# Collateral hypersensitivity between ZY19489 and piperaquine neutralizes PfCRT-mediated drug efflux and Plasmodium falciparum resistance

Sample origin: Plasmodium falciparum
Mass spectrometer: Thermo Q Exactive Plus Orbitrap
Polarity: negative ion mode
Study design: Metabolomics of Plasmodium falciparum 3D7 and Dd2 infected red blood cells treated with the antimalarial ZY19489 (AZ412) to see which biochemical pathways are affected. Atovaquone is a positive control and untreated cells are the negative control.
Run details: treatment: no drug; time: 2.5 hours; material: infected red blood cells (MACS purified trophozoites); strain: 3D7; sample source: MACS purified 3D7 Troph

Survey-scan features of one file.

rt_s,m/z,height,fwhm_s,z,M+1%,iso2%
1102,567.309,1.5e5,5,-,-,-
1102,609.324,1.4e5,6,-,-,-
1102,499.304,1.4e5,8,1,30,-
1102,511.340,1.3e5,8,1,32,-
1102,566.313,1.1e5,5,-,-,-
1102,358.170,9.2e4,6,-,-,-
1102,513.283,7.6e4,4,-,-,-
1102,334.167,6.6e4,10,-,-,-
1102,610.320,3.7e5,6,-,-,-
1102,540.367,2.0e5,6,1,35,-
1102,473.325,1.9e5,9,1,25,-
1102,511.413,1.7e5,6,-,-,-
1102,386.256,1.5e5,8,1,23,-
1102,524.372,1.3e5,9,1,40,-
1102,484.340,1.2e5,8,-,-,-
1102,400.235,9.5e4,9,-,-,-
1102,439.284,9.4e4,8,1,32,-
1102,497.325,9.3e4,8,1,25,-
1102,284.105,8.6e4,9,-,-,-
1102,724.416,8.4e4,6,1,46,-
1102,441.299,6.3e4,19,-,-,-
1102,761.620,5.7e4,4,-,-,-
1102,569.304,5.4e4,5,-,-,-
1102,495.310,5.2e4,9,-,-,-
1103,360.163,4.9e5,8,1,14,-
1103,443.315,4.3e5,5,1,19,-
1103,611.316,3.3e5,6,1,30,-
1103,526.388,1.8e5,8,1,31,-
1103,262.122,1.6e5,7,-,-,-
1103,485.342,1.6e5,6,1,33,-
1103,366.141,1.4e5,9,-,-,-
1103,413.308,1.2e5,7,-,-,-
1103,526.360,1.1e5,7,-,-,-
1103,374.178,8.8e4,9,-,-,-
1103,541.351,8.7e4,8,1,29,-
1103,537.356,8.5e4,11,-,-,-
1103,527.372,8.1e4,9,1,31,-
1103,449.305,8.0e4,6,-,-,-
1103,436.320,7.6e4,7,-,-,-
1103,373.182,7.0e4,9,-,-,-
